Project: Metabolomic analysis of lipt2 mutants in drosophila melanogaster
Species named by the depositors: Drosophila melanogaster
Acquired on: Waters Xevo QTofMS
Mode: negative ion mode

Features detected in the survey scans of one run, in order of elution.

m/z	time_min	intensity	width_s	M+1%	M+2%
158.988	9.00	6.1e0	11	-	-
117.022	9.01	4.1e0	4	-	-
171.834	9.03	3.0e0	4	-	-
565.928	9.04	1.3e1	2	-	-
155.070	9.04	8.1e0	11	-	-
89.027	9.04	7.1e0	8	-	-
78.959	9.04	4.1e0	5	-	-
170.085	9.04	4.1e0	6	-	-
128.001	9.04	3.0e0	5	-	-
188.973	9.05	9.1e0	6	-	-
299.002	9.05	5.1e0	6	-	-
172.834	9.06	7.1e0	6	-	-
61.017	9.06	2.0e0	3	-	-
83.019	9.07	3.0e0	7	-	-
201.025	9.08	7.1e0	6	-	-
528.983	9.08	6.1e0	3	-	-
111.078	9.10	3.0e0	6	-	-
116.971	9.11	4.1e0	9	-	-
127.999	9.12	4.1e0	6	-	-
157.087	9.15	7.7e0	6	-	-
128.960	9.19	8.9e0	6	-	-
102.952	9.19	5.1e0	8	-	-
89.024	9.20	6.0e0	5	-	-
91.004	9.20	5.5e0	4	-	-
203.128	9.22	6.1e0	6	-	-
209.007	9.25	3.0e0	8	-	-
72.939	9.27	3.0e0	6	-	-
240.975	9.28	7.1e0	8	-	-
144.975	9.28	4.6e0	10	-	-
89.023	9.29	1.0e1	9	-	-
60.018	9.29	9.1e0	10	-	-
158.988	9.29	8.9e0	10	-	-
201.030	9.31	7.1e0	6	-	-
220.995	9.31	5.1e0	7	-	-
224.119	9.32	3.0e0	6	-	-
157.084	9.35	1.1e1	16	-	-
129.016	9.35	4.1e0	4	-	-
527.978	9.35	4.1e0	3	-	-
218.002	9.36	1.1e1	4	-	-
191.016	9.36	3.0e0	7	-	-
240.121	9.40	1.0e1	4	-	-
105.019	9.42	5.7e0	3	-	-
91.003	9.45	5.1e0	8	-	-
116.971	9.45	5.1e0	5	-	-
157.988	9.46	5.1e0	10	-	-
87.043	9.46	4.1e0	6	-	-
72.945	9.47	2.0e0	14	-	-
223.022	9.49	5.1e0	7	-	-
105.023	9.50	6.1e0	4	-	-
299.001	9.53	8.6e0	22	-	-
60.018	9.53	8.1e0	4	-	-
96.963	9.53	7.1e0	7	-	-
710.761	9.55	1.1e1	5	-	-
732.756	9.57	7.1e0	4	-	-
240.968	9.59	8.1e0	13	-	-
128.960	9.60	1.1e1	8	-	-
155.069	9.60	9.1e0	6	-	-
111.083	9.61	6.1e0	5	-	-
121.040	9.62	2.0e0	6	-	-
96.044	9.63	3.0e0	7	-	-
142.892	9.66	2.0e0	4	-	-
105.018	9.67	4.1e0	4	-	-
91.003	9.68	6.1e0	10	-	-
102.955	9.69	5.1e0	6	-	-
144.968	9.69	4.9e0	12	-	-
284.991	9.70	4.1e0	7	-	-
61.017	9.70	3.0e0	5	-	-
201.028	9.73	1.1e1	6	-	-
505.982	9.75	9.1e0	6	-	-
244.156	9.75	4.1e0	6	-	-
120.037	9.75	3.0e0	6	-	-
89.023	9.78	1.0e1	8	-	-
154.086	9.78	4.1e0	6	-	-
210.090	9.80	6.9e0	6	-	-
284.984	9.80	5.1e0	5	-	-
203.987	9.80	4.1e0	5	-	-
118.971	9.80	2.0e0	6	-	-
91.002	9.81	4.1e0	6	-	-
59.993	9.82	3.0e0	8	-	-
155.074	9.87	7.2e0	8	-	-
116.969	9.88	5.6e0	6	-	-
297.132	9.88	5.1e0	6	-	-
228.160	9.88	4.1e0	8	-	-
61.015	9.88	4.1e0	3	-	-
89.026	9.89	8.1e0	14	-	-
128.955	9.90	7.1e0	6	-	-
125.041	9.92	6.8e0	4	-	-
262.973	9.92	2.0e0	5	-	-
238.994	9.96	2.0e0	10	-	-
121.033	9.97	4.1e0	8	-	-
60.016	10.01	1.0e1	8	-	-
299.006	10.01	8.1e0	6	-	-
143.021	10.02	5.5e0	8	-	-
120.031	10.02	3.0e0	8	-	-
203.987	10.02	3.0e0	6	-	-
113.989	10.04	3.0e0	3	-	-
59.627	10.05	2.0e0	6	-	-
201.027	10.06	7.9e0	6	-	-
96.962	10.10	5.1e0	9	-	-
128.962	10.11	1.2e1	6	-	-
173.082	10.11	4.1e0	5	-	-
72.943	10.12	3.0e0	4	-	-
115.078	10.15	1.0e1	6	-	-
102.958	10.15	6.1e0	15	-	-
142.331	10.15	2.0e0	3	-	-
102.053	10.16	4.1e0	6	-	-
156.104	10.17	5.1e0	7	-	-
61.017	10.18	4.1e0	4	-	-
144.061	10.18	3.0e0	6	-	-
505.984	10.22	5.1e0	6	-	-
188.976	10.23	9.1e0	4	-	-
223.019	10.23	7.1e0	5	-	-
157.993	10.24	5.1e0	7	-	-
157.085	10.25	6.1e0	8	-	-
114.051	10.26	3.0e0	7	-	-
99.048	10.30	3.0e0	6	-	-
155.072	10.31	1.2e1	9	-	-
220.997	10.31	5.1e0	8	-	-
101.020	10.31	3.0e0	11	-	-
883.445	10.32	8.1e0	6	-	-
111.024	10.32	2.0e0	6	-	-
60.018	10.33	7.1e0	13	-	-
128.000	10.37	4.1e0	7	-	-
174.956	10.37	4.1e0	7	-	-
102.959	10.38	6.2e0	6	-	-
208.997	10.39	2.0e0	5	-	-
128.955	10.43	1.0e1	15	-	-
115.073	10.44	6.1e0	6	-	-
96.044	10.44	3.0e0	6	-	-
105.021	10.45	6.1e0	11	-	-
188.970	10.46	1.2e1	8	-	-
218.009	10.46	1.1e1	10	-	-
87.045	10.46	5.1e0	9	-	-
230.149	10.47	6.1e0	4	-	-
299.003	10.47	5.1e0	6	-	-
116.973	10.48	5.1e0	11	-	-
101.026	10.51	1.0e1	6	-	-
128.961	10.52	1.2e1	6	-	-
170.076	10.52	7.1e0	6	-	-
60.015	10.52	7.0e0	6	-	-
178.944	10.52	4.1e0	4	-	-
91.006	10.52	3.0e0	5	-	-
101.021	10.53	1.0e1	8	-	-
201.022	10.53	9.1e0	4	-	-
128.005	10.54	8.1e0	6	-	-
158.991	10.55	1.0e1	11	-	-
280.125	10.55	3.0e0	5	-	-
125.037	10.57	4.1e0	7	-	-
158.000	10.58	7.1e0	6	-	-
87.047	10.59	6.1e0	7	-	-
143.021	10.59	5.1e0	7	-	-
128.215	10.59	3.0e0	3	-	-
218.004	10.60	9.1e0	6	-	-
223.024	10.60	5.1e0	9	-	-
222.121	10.61	2.0e0	6	-	-
114.052	10.62	3.0e0	8	-	-
199.099	10.64	5.3e0	7	-	-
182.990	10.65	7.1e0	6	-	-
128.001	10.66	3.0e0	6	-	-
103.036	10.66	2.0e0	8	-	-
116.977	10.67	6.1e0	6	-	-
141.856	10.71	3.0e0	4	-	-
201.028	10.72	9.1e0	4	-	-
788.088	10.72	3.0e0	6	-	-
536.072	10.73	1.1e1	6	-	-
228.153	10.74	4.2e0	7	-	-
148.053	10.74	2.0e0	8	-	-
188.970	10.75	1.2e1	6	-	-
157.086	10.75	4.1e0	10	-	-
111.024	10.82	3.0e0	8	-	-
87.045	10.83	6.1e0	6	-	-
120.037	10.83	3.0e0	6	-	-
290.996	10.83	3.0e0	8	-	-
96.964	10.85	5.1e0	12	-	-
70.948	10.86	4.1e0	4	-	-
201.021	10.87	7.1e0	7	-	-
228.161	10.88	5.1e0	6	-	-
155.007	10.88	3.0e0	3	-	-
104.957	10.93	2.0e0	4	-	-
155.070	10.94	9.1e0	6	-	-
188.971	10.97	1.3e1	18	-	-
163.074	10.97	1.0e1	5	-	-
244.150	11.06	6.4e0	6	-	-
158.994	11.08	7.1e0	6	-	-
141.252	11.09	2.0e0	5	-	-
91.003	11.10	4.1e0	8	-	-
61.018	11.11	4.1e0	4	-	-
128.037	11.15	3.0e0	6	-	-
128.001	11.16	6.7e0	9	-	-
91.003	11.16	4.1e0	8	-	-
142.021	11.21	1.3e1	5	-	-
96.967	11.22	1.0e1	3	-	-
135.045	11.22	5.1e0	12	-	-
158.986	11.23	8.9e0	5	-	-
155.068	11.23	5.1e0	4	-	-
89.026	11.24	9.1e0	9	-	-
87.042	11.25	5.1e0	7	-	-
96.964	11.28	5.1e0	4	-	-
129.007	11.28	2.0e0	6	-	-
60.016	11.32	9.1e0	16	-	-
